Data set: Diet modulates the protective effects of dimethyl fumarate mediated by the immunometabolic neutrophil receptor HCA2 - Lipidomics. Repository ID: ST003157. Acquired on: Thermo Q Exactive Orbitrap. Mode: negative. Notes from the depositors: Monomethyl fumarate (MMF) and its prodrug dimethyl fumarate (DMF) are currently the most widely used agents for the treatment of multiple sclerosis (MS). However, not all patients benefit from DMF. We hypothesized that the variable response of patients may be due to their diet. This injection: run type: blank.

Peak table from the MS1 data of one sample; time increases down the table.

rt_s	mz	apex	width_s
2051	674.886	2.2e4	22
2051	1003.833	2.2e4	25
2051	1065.997	2.2e4	50
2051	1098.865	2.0e4	32
2051	701.445	1.8e4	28
2051	511.803	1.8e4	19
2052	842.785	4.1e4	250
2052	636.828	3.3e4	167
2052	970.827	2.4e4	27
2052	1215.803	2.4e4	20
2052	663.848	2.2e4	71
2052	636.761	2.1e4	16
2052	1240.024	2.1e4	45
2052	780.492	2.0e4	25
2052	779.497	1.9e4	12
2052	668.842	1.7e4	9
2053	788.522	7.6e4	569
2053	690.413	3.2e4	172
2053	1182.959	2.7e4	131
2053	828.850	2.4e4	32
2053	1390.209	2.1e4	9
2053	843.799	1.9e4	20
2053	857.821	1.7e4	19
2054	1231.789	2.4e4	13
2054	1210.991	2.3e4	44
2054	600.855	1.8e4	13
2056	1239.021	2.7e4	32
2056	1005.825	2.5e4	9
2056	783.105	2.4e4	19
2056	799.823	2.4e4	27
2056	719.483	2.3e4	47
2056	1264.725	1.9e4	11
2056	1138.781	1.8e4	16
2057	902.838	3.1e4	27
2057	908.861	2.3e4	23
2057	1260.741	2.0e4	17
2057	670.839	1.8e4	12
2060	720.826	2.3e4	12
2060	933.826	1.8e4	13
2060	1408.732	1.8e4	16
2061	497.168	2.8e4	166
2061	551.917	2.8e4	141
2061	840.872	2.6e4	15
2061	1038.814	2.5e4	28
2061	1032.813	2.4e4	17
2061	1269.770	2.4e4	15
2061	500.853	2.3e4	38
2061	956.710	2.2e4	44
2061	1059.795	2.1e4	11
2061	769.764	1.8e4	13
2061	628.890	1.7e4	8
2062	1082.811	3.3e4	57
2062	962.831	3.0e4	29
2062	976.766	2.9e4	67
2062	651.366	2.4e4	40
2062	851.823	2.4e4	27
2062	717.847	2.4e4	16
2062	647.861	2.3e4	9
2062	1217.776	2.3e4	21
2062	1361.175	2.3e4	23
2062	1472.736	2.2e4	28
2062	582.880	2.0e4	35
2062	1206.771	2.0e4	15
2062	785.834	1.8e4	11
2062	736.829	1.7e4	17
2064	1305.113	2.6e4	23
2064	1147.816	2.6e4	41
2064	787.848	2.3e4	19
2064	1044.834	2.3e4	21
2064	716.461	2.0e4	16
2064	439.102	1.9e4	30
2064	473.091	1.9e4	15
2064	987.068	1.8e4	15
2065	783.836	2.9e4	102
2065	919.081	2.4e4	69
2065	718.764	2.3e4	30
2065	750.846	2.2e4	20
2065	751.465	2.0e4	48
2065	649.859	2.0e4	11
2065	966.739	2.0e4	16
2065	672.861	1.9e4	12
2066	688.430	2.5e4	89
2066	448.873	2.3e4	84
2066	693.810	2.3e4	10
2066	1138.779	2.1e4	8
2066	692.448	2.0e4	11
2069	1150.799	2.6e4	48
2069	1278.083	2.3e4	65
2069	770.864	2.2e4	13
2069	1107.803	2.1e4	8
2069	583.871	1.9e4	9
2069	1042.806	1.9e4	8
2071	702.877	3.4e4	11
2071	987.795	2.6e4	9
2071	652.837	2.1e4	50
2071	809.720	2.0e4	24
2071	435.894	2.0e4	9
2071	1119.764	2.0e4	13
2071	775.812	1.9e4	12
2072	740.894	2.0e4	8
2073	1394.719	2.2e4	17
2073	635.844	2.1e4	23
2073	342.825	1.9e4	9
2074	1277.081	3.0e4	33
2074	772.804	2.8e4	45
2076	728.473	3.6e4	33
2076	900.648	2.9e4	104
2076	901.851	2.7e4	41
2076	502.781	2.6e4	160
2076	480.955	2.5e4	38
2076	1330.724	2.0e4	11
2076	639.340	2.0e4	41
2076	784.536	1.9e4	51
2076	1362.179	1.8e4	8
2077	719.861	3.2e4	8
2077	1366.979	3.2e4	17
2077	756.505	3.1e4	190
2077	991.809	2.5e4	31
2077	731.835	2.5e4	50
2077	1408.737	2.3e4	20
2077	944.855	2.1e4	21
2077	987.069	2.1e4	20
2077	856.800	2.1e4	12
2077	511.804	2.0e4	16
2077	448.909	2.0e4	17
2077	718.857	1.9e4	14
2077	850.903	1.9e4	57
2078	1027.830	2.5e4	16
2078	465.787	2.3e4	179
2080	828.850	2.2e4	13
2081	685.866	2.3e4	16
2081	1192.755	2.0e4	17
2081	674.887	1.8e4	11
2082	428.070	6.2e4	457
2082	983.789	3.0e4	67
2082	905.739	2.6e4	24
2082	1296.803	2.4e4	25
2082	430.067	2.3e4	33
2082	435.894	2.3e4	75
2082	668.843	2.1e4	16
2082	1184.960	1.9e4	10
2084	706.427	6.9e4	393
2084	659.398	4.6e4	219
2084	1066.808	3.1e4	112
2084	1108.894	2.7e4	55
2084	787.847	2.6e4	80
2084	1215.802	2.5e4	33
2084	1127.900	2.4e4	65
2084	735.461	2.4e4	107
2084	772.884	2.3e4	29
2084	1337.757	2.2e4	16
2084	834.557	2.2e4	22
2084	1069.800	2.1e4	9
2085	638.823	5.3e4	386
2085	701.481	3.4e4	120
2085	1250.708	2.5e4	52
2085	1217.779	2.2e4	13
2085	649.859	2.2e4	17
2085	714.928	2.1e4	23
2085	846.585	2.0e4	16
2086	784.572	3.5e4	173
2086	924.787	3.1e4	114
2086	1305.112	2.8e4	8
2086	716.461	2.6e4	29
2086	834.909	2.0e4	9
2086	828.767	2.0e4	26
2087	896.755	2.8e4	167
2087	723.434	2.4e4	168
2087	888.599	2.3e4	21
2087	393.172	2.2e4	45
2089	718.445	2.2e4	49
2089	1464.713	2.0e4	9
2089	582.788	1.9e4	17
2090	570.835	4.0e4	450
2090	753.853	2.9e4	93
2090	742.874	2.5e4	85
2090	511.803	2.2e4	12
2090	701.445	2.1e4	20
2090	1268.056	2.0e4	14
2090	565.837	1.8e4	15
2090	1231.789	1.7e4	15
2092	901.852	2.8e4	19
2092	851.823	2.4e4	19
2092	1071.820	1.9e4	10
2092	867.812	1.9e4	32
2092	838.851	1.9e4	15
2093	650.868	2.1e4	29
2093	1008.781	2.0e4	31
2094	823.736	3.6e4	239
2094	719.860	3.4e4	41
2094	1147.815	2.7e4	37
2094	1306.116	2.0e4	23
2094	604.872	1.9e4	12
2094	628.890	1.7e4	23
2096	663.848	2.4e4	119
2096	1070.795	2.1e4	27
2097	728.510	4.6e4	403
2097	1277.081	3.3e4	77
2097	1060.761	3.2e4	86
2097	919.811	2.9e4	38
